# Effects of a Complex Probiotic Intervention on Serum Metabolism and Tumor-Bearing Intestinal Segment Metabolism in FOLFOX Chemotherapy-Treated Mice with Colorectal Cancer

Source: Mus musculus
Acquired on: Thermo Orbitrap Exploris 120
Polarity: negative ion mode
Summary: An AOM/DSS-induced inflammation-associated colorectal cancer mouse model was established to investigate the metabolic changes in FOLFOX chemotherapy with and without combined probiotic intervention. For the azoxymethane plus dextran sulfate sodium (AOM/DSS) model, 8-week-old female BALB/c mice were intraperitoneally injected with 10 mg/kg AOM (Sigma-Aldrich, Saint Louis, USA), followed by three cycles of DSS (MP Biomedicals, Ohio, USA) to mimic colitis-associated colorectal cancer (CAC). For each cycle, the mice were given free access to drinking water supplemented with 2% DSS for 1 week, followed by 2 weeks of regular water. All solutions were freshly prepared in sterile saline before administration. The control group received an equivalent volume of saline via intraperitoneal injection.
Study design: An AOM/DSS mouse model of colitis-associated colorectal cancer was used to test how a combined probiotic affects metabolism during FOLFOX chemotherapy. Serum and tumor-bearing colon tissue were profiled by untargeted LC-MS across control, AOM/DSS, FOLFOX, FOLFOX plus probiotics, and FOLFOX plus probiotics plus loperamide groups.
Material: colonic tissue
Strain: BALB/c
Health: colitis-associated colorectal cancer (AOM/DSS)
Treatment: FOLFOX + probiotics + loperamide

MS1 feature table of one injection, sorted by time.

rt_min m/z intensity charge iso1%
4.23 281.014 5.0e5 1 12
4.23 146.965 4.8e5 - -
4.23 145.014 4.3e5 - -
4.23 262.953 4.0e5 - -
4.23 200.965 2.8e5 - -
4.23 172.957 1.8e5 - -
4.23 195.905 1.5e5 - -
4.23 110.970 1.5e5 - -
4.24 201.025 9.4e5 - -
4.24 287.952 7.6e5 - -
4.24 330.996 5.5e5 - -
4.24 384.033 5.0e5 - -
4.24 205.035 5.0e5 - -
4.24 154.062 4.2e5 - -
4.24 209.975 3.9e5 - -
4.24 173.965 3.4e5 - -
4.24 289.948 3.2e5 - -
4.24 243.061 3.2e5 - -
4.24 366.926 3.0e5 1 24
4.24 269.942 2.0e5 - -
4.24 101.980 2.0e5 - -
4.24 302.146 1.8e5 - -
4.24 290.945 1.7e5 - -
4.24 281.978 1.7e5 - -
4.24 402.043 1.6e5 - -
4.24 312.986 1.5e5 - -
4.24 198.954 1.4e5 - -
4.25 651.095 6.1e5 1 24
4.25 673.077 1.7e5 - -
4.25 325.043 1.4e5 - -
4.26 117.019 1.2e6 1 5
4.26 482.101 1.0e6 1 18
4.26 297.069 6.6e5 - -
4.26 161.009 4.4e5 - -
4.26 535.117 2.6e5 - -
4.26 313.043 2.5e5 - -
4.26 504.083 1.6e5 - -
4.26 356.988 1.6e5 - -
4.27 166.975 1.2e6 - -
4.27 247.056 9.2e5 - -
4.27 196.975 8.2e5 - -
4.27 229.046 5.4e5 - -
4.27 242.990 2.0e5 - -
4.27 244.952 2.0e5 - -
4.27 348.915 1.6e5 - -
4.27 375.114 1.4e5 - -
4.29 448.003 4.2e5 - -
4.29 431.070 2.2e5 - -
4.29 273.001 1.7e5 - -
4.29 338.065 1.4e5 - -
4.29 463.976 1.4e5 - -
4.30 322.044 7.6e5 1 9
4.30 274.140 4.6e5 1 14
4.30 324.972 2.6e5 - -
4.30 240.073 1.9e5 - -
4.30 288.996 1.5e5 - -
4.30 322.956 1.4e5 - -
4.31 232.952 1.6e6 - -
4.31 244.970 1.2e6 1 5
4.31 254.899 8.3e5 - -
4.31 310.929 7.5e5 - -
4.31 158.993 6.7e5 - -
4.31 214.941 6.6e5 - -
4.31 176.956 2.4e5 - -
4.31 370.923 2.2e5 - -
4.31 252.942 2.1e5 - -
4.31 384.993 2.1e5 - -
4.31 274.933 2.0e5 - -
4.31 317.027 2.0e5 - -
4.31 581.085 1.6e5 - -
4.31 258.959 1.6e5 - -
4.31 436.986 1.6e5 - -
4.31 332.938 1.5e5 - -
4.32 628.068 3.1e5 - -
4.32 274.032 2.7e5 - -
4.32 221.059 1.9e5 - -
4.33 289.032 1.5e6 1 8
4.34 189.003 1.2e6 - -
4.34 341.024 5.3e5 1 10
4.34 362.049 4.0e5 1 14
4.34 343.999 2.3e5 - -
4.34 336.999 1.9e5 - -
4.34 370.999 1.8e5 - -
4.34 541.033 1.5e5 - -
4.35 289.114 9.1e5 1 11
4.35 217.002 6.6e5 - -
4.35 311.096 1.9e5 - -
4.35 166.983 1.7e5 - -
4.37 610.111 1.4e6 1 25
4.37 372.969 6.1e5 1 15
4.37 293.996 6.1e5 - -
4.37 304.552 1.7e5 - -
4.37 385.006 1.4e5 - -
4.37 371.973 1.4e5 - -
4.38 640.138 1.1e6 1 24
4.38 447.061 7.6e5 1 18
4.38 480.999 4.1e5 1 21
4.38 463.035 2.7e5 - -
4.38 337.039 2.1e5 - -
4.38 581.061 1.6e5 1 29
